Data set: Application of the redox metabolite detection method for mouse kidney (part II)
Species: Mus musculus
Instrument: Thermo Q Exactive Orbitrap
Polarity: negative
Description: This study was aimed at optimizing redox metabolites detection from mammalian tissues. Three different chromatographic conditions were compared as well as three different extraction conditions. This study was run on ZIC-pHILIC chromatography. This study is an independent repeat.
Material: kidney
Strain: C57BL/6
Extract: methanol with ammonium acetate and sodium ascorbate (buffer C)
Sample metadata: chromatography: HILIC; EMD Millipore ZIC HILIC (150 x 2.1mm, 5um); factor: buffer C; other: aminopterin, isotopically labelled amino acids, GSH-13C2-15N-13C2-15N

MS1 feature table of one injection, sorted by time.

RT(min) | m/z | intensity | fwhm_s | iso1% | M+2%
6.62 | 371.975 | 7.8e4 | 6 | - | -
6.62 | 258.044 | 7.6e4 | 9 | - | -
6.62 | 295.996 | 7.2e4 | 15 | - | -
6.64 | 390.037 | 7.0e5 | 14 | - | -
6.64 | 129.015 | 1.8e5 | 10 | - | -
6.64 | 260.047 | 1.0e5 | 13 | - | -
6.64 | 185.155 | 9.7e4 | 25 | - | -
6.67 | 189.088 | 3.6e5 | 24 | - | -
6.67 | 191.029 | 3.3e5 | 15 | - | -
6.67 | 385.052 | 2.7e5 | 15 | - | -
6.67 | 129.024 | 2.0e5 | 21 | - | -
6.67 | 363.075 | 1.0e5 | 9 | - | -
6.67 | 158.046 | 1.0e5 | 19 | - | -
6.67 | 267.099 | 9.1e4 | 22 | - | -
6.69 | 405.029 | 7.3e5 | 14 | - | -
6.69 | 392.036 | 3.7e5 | 15 | 25 | -
6.69 | 76.970 | 6.5e5 | 148 | - | -
6.69 | 217.016 | 1.9e5 | 21 | - | -
6.69 | 222.098 | 1.8e5 | 12 | - | -
6.69 | 316.152 | 1.7e5 | 12 | 19 | -
6.69 | 387.018 | 1.7e5 | 16 | - | -
6.69 | 244.066 | 1.6e5 | 12 | - | -
6.69 | 363.051 | 1.2e5 | 14 | - | -
6.69 | 143.035 | 1.1e5 | 25 | - | -
6.69 | 174.041 | 7.5e4 | 18 | - | -
6.72 | 213.002 | 4.3e5 | 22 | - | -
6.72 | 252.994 | 1.1e5 | 19 | - | -
6.72 | 173.027 | 9.5e4 | 15 | - | -
6.72 | 404.168 | 9.1e4 | 16 | - | -
6.72 | 836.156 | 8.6e4 | 18 | - | -
6.72 | 275.022 | 8.3e4 | 10 | - | -
6.72 | 421.003 | 8.1e4 | 11 | 10 | -
6.72 | 373.023 | 7.7e4 | 12 | - | -
6.74 | 293.114 | 5.2e5 | 16 | 16 | -
6.74 | 261.006 | 1.6e5 | 18 | - | -
6.74 | 151.032 | 1.5e5 | 12 | - | -
6.74 | 343.029 | 1.3e5 | 16 | - | -
6.74 | 406.032 | 1.1e5 | 13 | 27 | -
6.74 | 392.048 | 9.6e4 | 19 | - | -
6.77 | 150.042 | 2.5e5 | 21 | - | -
6.77 | 350.110 | 1.3e5 | 15 | - | -
6.77 | 128.997 | 1.2e5 | 98 | - | -
6.77 | 303.035 | 8.9e4 | 16 | - | -
6.77 | 134.047 | 7.8e4 | 15 | - | -
6.77 | 239.060 | 7.2e4 | 21 | - | -
6.79 | 191.011 | 2.9e5 | 13 | - | -
6.79 | 260.133 | 2.2e5 | 14 | - | -
6.79 | 217.108 | 2.0e5 | 18 | - | -
6.79 | 153.030 | 1.7e5 | 24 | - | -
6.79 | 380.157 | 1.2e5 | 15 | - | -
6.79 | 299.136 | 1.2e5 | 16 | - | -
6.79 | 94.993 | 7.8e4 | 77 | - | -
6.82 | 343.054 | 5.2e5 | 16 | 14 | -
6.82 | 191.029 | 2.7e5 | 12 | - | -
6.82 | 151.020 | 1.7e5 | 7 | - | -
6.82 | 129.015 | 1.6e5 | 7 | - | -
6.82 | 108.020 | 1.4e5 | 21 | - | -
6.82 | 250.145 | 8.7e4 | 6 | - | -
6.82 | 232.029 | 8.5e4 | 29 | - | -
6.82 | 169.087 | 8.1e4 | 10 | - | -
6.84 | 152.023 | 4.0e5 | 19 | - | -
6.84 | 187.098 | 3.2e5 | 19 | - | -
6.84 | 146.082 | 2.0e5 | 19 | - | -
6.84 | 180.034 | 1.2e5 | 19 | - | -
6.86 | 261.055 | 2.6e5 | 18 | - | -
6.86 | 249.055 | 7.0e5 | 20 | 10 | -
6.86 | 304.068 | 3.0e5 | 10 | 10 | -
6.86 | 293.997 | 2.7e5 | 30 | - | -
6.86 | 409.044 | 1.9e5 | 4 | - | -
6.86 | 367.052 | 1.8e5 | 4 | - | -
6.86 | 301.068 | 1.8e5 | 16 | - | -
6.86 | 337.044 | 1.7e5 | 3 | - | -
6.86 | 215.067 | 1.6e5 | 18 | - | -
6.86 | 367.006 | 1.5e5 | 15 | - | -
6.86 | 289.056 | 1.4e5 | 5 | - | -
6.86 | 408.060 | 1.4e5 | 3 | - | -
6.86 | 302.052 | 1.4e5 | 3 | - | -
6.86 | 149.046 | 1.3e5 | 21 | - | -
6.86 | 274.057 | 1.2e5 | 4 | - | -
6.86 | 390.049 | 1.2e5 | 20 | - | -
6.86 | 174.041 | 1.1e5 | 6 | - | -
6.86 | 121.041 | 9.7e4 | 39 | - | -
6.86 | 171.041 | 9.5e4 | 36 | - | -
6.86 | 164.057 | 8.2e4 | 10 | - | -
6.86 | 280.069 | 8.2e4 | 14 | - | -
6.86 | 432.085 | 8.0e4 | 3 | - | -
6.86 | 169.062 | 7.6e4 | 15 | - | -
6.86 | 406.044 | 7.5e4 | 4 | - | -
6.86 | 235.009 | 7.4e4 | 18 | - | -
6.89 | 325.042 | 3.6e5 | 13 | - | -
6.89 | 385.089 | 8.1e4 | 24 | - | -
6.89 | 763.566 | 7.8e4 | 16 | - | -
6.91 | 344.068 | 7.7e4 | 12 | - | -
6.91 | 273.073 | 2.8e5 | 74 | - | -
6.91 | 177.092 | 2.5e5 | 124 | - | -
6.91 | 431.095 | 1.2e5 | 18 | - | -
6.91 | 348.994 | 1.1e5 | 9 | - | -
6.91 | 303.060 | 1.1e5 | 15 | - | -
6.91 | 185.082 | 8.1e4 | 13 | - | -
6.91 | 119.050 | 7.3e4 | 30 | - | -
6.91 | 145.124 | 7.2e4 | 10 | - | -
6.91 | 130.999 | 7.2e4 | 21 | - | -
6.94 | 121.030 | 6.1e5 | 261 | 8 | -
6.94 | 305.029 | 4.1e5 | 11 | - | -
6.94 | 171.103 | 2.3e5 | 49 | - | -
6.94 | 207.045 | 7.6e4 | 33 | - | -
6.96 | 233.030 | 1.5e5 | 12 | - | -
6.96 | 191.029 | 1.2e5 | 7 | - | -
6.96 | 149.097 | 7.4e4 | 28 | - | -
6.96 | 78.959 | 7.3e4 | 16 | - | -
6.99 | 174.978 | 4.5e5 | 16 | - | -
6.99 | 143.046 | 4.0e5 | 19 | - | -
6.99 | 425.105 | 2.5e5 | 18 | - | -
6.99 | 384.061 | 2.5e5 | 12 | 18 | -
6.99 | 327.012 | 2.4e5 | 15 | - | -
6.99 | 328.981 | 1.1e5 | 10 | - | -
6.99 | 366.050 | 1.1e5 | 10 | - | -
6.99 | 204.034 | 9.7e4 | 16 | - | -
6.99 | 201.088 | 9.5e4 | 24 | - | -
6.99 | 224.083 | 8.7e4 | 10 | - | -
6.99 | 230.067 | 8.3e4 | 16 | - | -
7.01 | 233.078 | 5.5e5 | 18 | 11 | -
7.01 | 173.057 | 3.5e5 | 18 | - | -
7.01 | 272.071 | 2.4e5 | 19 | - | -
7.01 | 387.082 | 1.5e5 | 10 | 7 | -
7.01 | 292.061 | 9.6e4 | 15 | - | -
7.01 | 214.970 | 8.7e4 | 13 | - | -
7.01 | 169.087 | 7.6e4 | 19 | - | -
7.03 | 395.079 | 8.3e4 | 12 | - | -
7.04 | 172.958 | 3.2e5 | 44 | - | -
7.04 | 242.061 | 1.6e5 | 17 | - | -
7.04 | 128.072 | 1.1e5 | 24 | - | -
7.04 | 275.042 | 8.1e4 | 19 | - | -
7.06 | 168.078 | 7.0e5 | 19 | - | -
7.06 | 285.998 | 3.7e5 | 20 | - | -
7.06 | 226.997 | 3.5e5 | 25 | 7 | -
7.06 | 175.072 | 3.5e5 | 18 | - | -
7.06 | 393.084 | 2.2e5 | 13 | - | -
7.06 | 244.046 | 1.3e5 | 15 | - | -
7.06 | 302.161 | 9.7e4 | 12 | - | -
7.06 | 296.074 | 9.5e4 | 10 | - | -
7.06 | 283.080 | 8.5e4 | 13 | - | -
7.06 | 177.041 | 8.1e4 | 31 | - | -
7.09 | 122.086 | 2.2e5 | 18 | - | -
7.11 | 215.020 | 1.4e5 | 22 | - | -
7.11 | 132.067 | 1.3e5 | 18 | - | -
7.11 | 265.057 | 1.1e5 | 15 | - | -
7.11 | 242.008 | 9.2e4 | 21 | - | -
7.14 | 122.968 | 2.0e5 | 62 | - | -
7.14 | 287.994 | 1.4e5 | 19 | - | -
7.14 | 255.062 | 1.3e5 | 17 | - | -
7.14 | 228.994 | 1.3e5 | 18 | - | -
7.14 | 142.015 | 1.3e5 | 28 | - | -
7.16 | 159.030 | 2.4e5 | 16 | - | -
7.16 | 236.005 | 2.3e5 | 28 | - | -
7.16 | 140.978 | 1.0e5 | 61 | - | -
7.16 | 188.940 | 9.2e4 | 28 | - | -
7.19 | 130.015 | 5.2e5 | 24 | - | -
7.19 | 156.943 | 7.5e4 | 19 | - | -
7.24 | 91.022 | 6.4e5 | 10 | - | -
7.24 | 88.004 | 4.9e5 | 10 | - | -
7.24 | 242.080 | 4.5e5 | 17 | 10 | -
7.24 | 305.045 | 1.9e5 | 17 | 20 | -
7.24 | 349.151 | 1.0e5 | 16 | - | -
7.24 | 259.057 | 9.9e4 | 18 | - | -
7.24 | 237.052 | 9.6e4 | 28 | - | -
7.24 | 208.993 | 9.4e4 | 19 | - | -
7.24 | 214.084 | 8.1e4 | 19 | - | -
7.26 | 87.129 | 1.0e5 | 15 | - | -
7.26 | 174.072 | 9.2e4 | 15 | - | -
7.28 | 806.137 | 2.5e5 | 16 | 35 | -
7.28 | 87.131 | 1.3e5 | 16 | - | -
7.28 | 302.055 | 1.1e5 | 12 | - | -
7.28 | 228.013 | 8.7e4 | 21 | - | -
7.31 | 145.014 | 6.1e5 | 12 | - | -
7.31 | 254.698 | 3.7e5 | 14 | - | -
7.31 | 179.056 | 2.9e5 | 19 | - | -
7.31 | 297.047 | 2.1e5 | 24 | 12 | -
7.31 | 437.087 | 1.6e5 | 16 | 26 | -
7.31 | 196.073 | 1.3e5 | 13 | - | -
7.31 | 306.077 | 1.1e5 | 24 | - | -
7.31 | 497.072 | 1.1e5 | 13 | 22 | -
7.31 | 267.066 | 8.3e4 | 23 | - | -
7.31 | 304.981 | 7.2e4 | 13 | - | -
7.33 | 320.044 | 9.1e4 | 12 | - | -
7.33 | 162.041 | 5.1e5 | 31 | - | -
7.33 | 219.032 | 1.9e5 | 13 | - | -
7.33 | 305.032 | 1.6e5 | 15 | - | -
7.33 | 301.068 | 1.5e5 | 16 | - | -
7.33 | 127.999 | 1.5e5 | 41 | - | -
7.33 | 149.046 | 1.4e5 | 18 | - | -
7.33 | 410.564 | 1.3e5 | 11 | - | -
7.33 | 131.018 | 1.2e5 | 9 | - | -
7.33 | 311.038 | 8.0e4 | 19 | - | -
7.36 | 195.571 | 6.2e5 | 16 | - | -
7.36 | 330.047 | 3.2e5 | 25 | - | -
7.36 | 455.098 | 1.8e5 | 17 | - | -
7.36 | 118.015 | 1.4e5 | 34 | - | -
7.36 | 406.044 | 1.2e5 | 18 | - | -
7.36 | 150.564 | 1.2e5 | 18 | - | -
